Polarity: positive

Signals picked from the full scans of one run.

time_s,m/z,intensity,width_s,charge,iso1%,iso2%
303,200.236,1.0e4,3,-,-,-
304,126.993,5.9e3,4,-,-,-
304,237.002,6.4e3,3,-,-,-
304,255.942,1.3e4,3,-,-,-
305,288.291,2.7e4,2,1,19,-
305,165.047,6.9e3,59,-,-,-
305,126.989,5.6e3,3,-,-,-
306,239.966,9.6e3,61,-,-,-
306,215.158,2.7e4,3,-,-,-
306,491.228,2.4e4,2,1,23,49
306,537.204,1.5e4,2,1,23,10
306,535.204,1.2e4,3,1,31,-
306,318.105,1.0e4,3,1,17,51
307,243.286,3.0e4,3,-,-,-
307,236.999,6.2e3,8,-,-,-
308,255.945,1.3e4,5,-,-,-
308,218.151,6.7e3,48,-,-,-
308,254.249,2.5e4,2,-,-,-
308,177.951,4.8e3,4,-,-,-
309,214.250,9.3e3,3,-,-,-
310,348.990,8.0e3,4,-,-,-
310,350.986,7.8e3,4,-,-,-
310,647.271,7.4e3,4,1,42,-
312,228.270,7.1e3,3,-,-,-
312,230.249,3.1e4,3,1,14,-
314,237.002,6.2e3,6,-,-,-
314,231.907,7.8e3,15,-,-,-
315,134.117,6.5e3,225,-,-,-
315,236.999,5.8e3,4,-,-,-
316,238.216,6.3e3,3,-,-,-
317,215.093,6.2e3,46,-,-,-
317,272.936,8.9e3,2,-,-,-
319,320.258,5.4e3,3,-,-,-
319,281.264,9.2e3,3,-,-,-
319,298.275,9.2e3,3,-,-,-
319,174.128,1.2e4,3,1,17,-
319,388.322,1.1e4,3,-,-,-
320,272.933,9.1e3,4,-,-,-
320,324.235,8.4e3,3,-,-,-
323,237.002,5.5e3,3,-,-,-
324,358.295,1.8e4,3,1,21,-
324,453.167,7.8e3,4,1,23,14
325,437.193,2.5e4,4,1,23,-
325,239.969,9.0e3,4,-,-,-
325,415.210,8.2e3,3,1,24,-
325,461.271,4.8e3,2,-,-,-
326,429.369,2.6e4,3,1,24,-
326,268.264,1.4e4,3,-,-,-
326,346.197,1.9e4,3,1,19,-
326,126.993,5.2e3,3,-,-,-
327,238.109,2.7e4,3,2,23,-
327,459.465,2.7e4,3,1,6,-
327,159.077,7.3e3,3,-,-,-
327,307.128,6.4e3,3,1,17,-
327,325.137,6.6e3,2,1,23,-
327,482.319,4.7e3,3,-,-,-
328,288.200,1.0e4,3,1,17,-
328,168.024,5.3e3,40,-,-,-
329,337.235,5.8e3,6,1,21,-
330,293.208,7.6e3,5,-,-,-
330,468.306,7.5e3,3,-,-,-
330,279.096,1.1e4,4,-,-,-
330,457.229,9.4e3,3,1,29,-
331,88.951,2.5e4,2,-,-,-
331,188.918,1.5e4,1,-,-,-
331,318.873,1.2e4,2,-,-,-
331,231.907,1.0e4,6,-,-,-
331,273.954,7.1e3,5,-,-,-
331,77.038,6.7e3,1,-,-,-
331,255.945,1.4e4,25,-,-,-
331,539.209,1.2e4,3,1,24,-
331,272.933,9.1e3,10,-,-,-
331,126.991,6.0e3,24,-,-,-
332,318.301,1.5e4,3,1,19,-
332,459.376,7.0e3,3,1,35,-
332,357.279,6.4e3,3,1,26,-
332,531.265,4.8e3,3,1,36,-
333,272.200,8.3e3,3,1,19,-
333,236.999,5.3e3,12,-,-,-
333,229.141,4.8e3,42,-,-,-
334,272.936,8.7e3,2,-,-,-
334,288.200,1.3e4,3,-,-,-
335,455.382,9.9e3,3,1,30,-
336,426.258,5.0e3,3,1,27,-
336,605.554,4.8e3,3,-,-,-
336,144.982,5.7e3,34,-,-,-
336,382.317,1.3e4,3,1,26,-
336,232.930,7.6e3,4,-,-,-
337,175.133,7.5e3,3,-,-,-
337,237.002,5.1e3,4,-,-,-
337,104.107,2.1e4,6,1,6,-
337,253.633,1.8e4,3,2,24,-
337,255.942,1.2e4,4,-,-,-
337,490.288,6.4e3,3,1,26,-
338,552.266,4.9e3,3,1,29,-
338,61.008,8.8e3,165,-,-,-
339,263.201,2.5e4,3,1,18,-
340,350.254,5.6e3,5,1,32,-
340,437.347,1.0e4,3,1,28,-
340,518.324,1.0e4,3,1,31,-
340,272.936,8.7e3,3,-,-,-
340,228.270,7.0e3,3,-,-,-
340,500.276,6.9e3,3,1,32,-
341,542.324,2.3e4,3,1,27,8
341,290.639,7.4e3,3,-,-,-
341,232.927,7.1e3,15,-,-,-
341,325.196,5.0e3,4,-,-,-
343,322.272,2.5e4,3,1,19,-
343,284.292,1.6e4,3,-,-,-
343,252.269,1.3e4,3,1,21,-
343,264.268,9.4e3,2,-,-,-
343,315.234,6.0e3,4,1,28,-
344,289.139,3.6e4,3,1,15,-
344,255.945,1.2e4,21,-,-,-
344,149.060,5.9e3,3,-,-,-
345,416.339,6.5e3,3,1,24,-
345,416.333,6.4e3,2,1,24,-
345,126.990,5.4e3,15,-,-,-
345,478.291,4.7e3,2,-,-,-
346,605.548,5.5e3,57,1,40,-
346,445.341,5.5e3,4,-,-,-
346,374.318,1.3e4,3,1,28,-
346,410.267,9.5e3,3,1,25,13
346,452.278,2.2e4,3,1,23,-
348,308.616,8.0e3,5,2,33,-
348,516.305,1.9e4,6,1,24,9
348,494.549,1.1e4,4,-,-,-
348,372.311,1.1e4,3,1,24,-
348,258.278,1.0e4,3,-,-,-
348,258.656,5.1e3,4,-,-,-
348,304.300,1.3e4,3,1,19,-
348,578.275,1.2e4,6,1,30,-
349,466.329,8.0e3,3,1,23,-
349,255.193,1.9e4,3,-,-,-
350,502.291,1.1e4,9,1,24,14
350,422.265,1.1e4,3,1,24,-
350,482.323,1.0e4,3,-,-,-
350,275.644,5.4e3,5,2,24,-
350,256.299,5.4e3,3,1,26,-
351,277.236,5.9e3,3,1,19,-
351,464.311,5.2e3,3,-,-,-
351,322.294,4.9e3,4,1,26,-
351,343.245,1.9e4,3,1,18,-
351,284.295,1.8e4,2,-,-,-
351,321.263,1.2e4,3,-,-,-
352,511.157,1.5e4,3,1,26,6
352,325.197,1.1e4,3,1,17,-
352,527.131,9.5e3,3,1,29,15
352,237.002,5.3e3,6,-,-,-
352,112.978,1.5e4,225,-,-,-
352,415.352,1.3e4,3,1,25,-
353,478.293,1.3e4,3,1,25,-
353,337.273,6.7e3,3,-,-,-
354,568.339,1.1e4,3,1,35,-
354,296.295,5.3e3,3,1,22,-
354,279.650,3.5e4,4,2,27,-
354,321.626,5.3e3,3,2,35,-
355,542.322,1.4e4,3,1,29,-
355,604.290,7.1e3,3,1,35,-
355,544.340,2.6e4,3,1,29,6
355,291.646,8.9e3,4,2,35,-
355,291.197,5.3e3,3,-,-,-
356,272.933,7.9e3,5,-,-,-
356,440.277,5.6e3,3,-,-,-
357,126.991,5.2e3,18,-,-,-
357,260.641,2.2e4,3,-,-,-
358,526.293,2.7e4,3,1,29,8
358,504.304,8.6e3,5,1,25,-
358,566.273,5.4e3,3,1,35,-
358,398.324,1.1e4,3,1,25,-
358,261.137,6.6e3,2,-,-,-
359,303.648,3.0e4,4,2,37,-
359,369.351,7.5e3,61,-,-,-
359,258.623,1.6e4,3,-,-,-
359,516.240,1.4e4,3,1,24,-
359,314.305,1.1e4,3,1,21,-
359,457.400,9.9e3,3,1,27,-
360,473.195,2.1e4,3,1,23,-
360,500.273,1.6e4,3,1,24,-
360,590.320,1.4e4,4,1,30,-
360,337.274,1.1e4,4,1,23,-
360,460.279,9.7e3,2,1,28,-
360,524.276,6.3e3,3,1,23,-
360,478.518,4.9e3,2,-,-,-
360,455.188,6.5e3,4,1,22,-
360,497.198,5.7e3,3,-,-,-
360,439.362,9.3e3,3,-,-,-
361,88.951,2.6e4,2,-,-,-
361,188.917,1.5e4,2,-,-,-
361,316.053,1.3e4,2,-,-,-
361,318.875,1.2e4,2,-,-,-
361,231.907,1.1e4,20,-,-,-
361,319.192,6.7e3,3,1,16,-
361,558.293,1.7e4,3,1,27,-
361,483.247,1.3e4,3,-,-,-
361,627.296,1.1e4,3,-,-,-
361,542.559,8.7e3,2,-,-,-
361,566.320,3.7e4,2,-,-,-
361,520.753,3.3e4,3,1,18,-
361,271.656,2.8e4,3,2,40,-
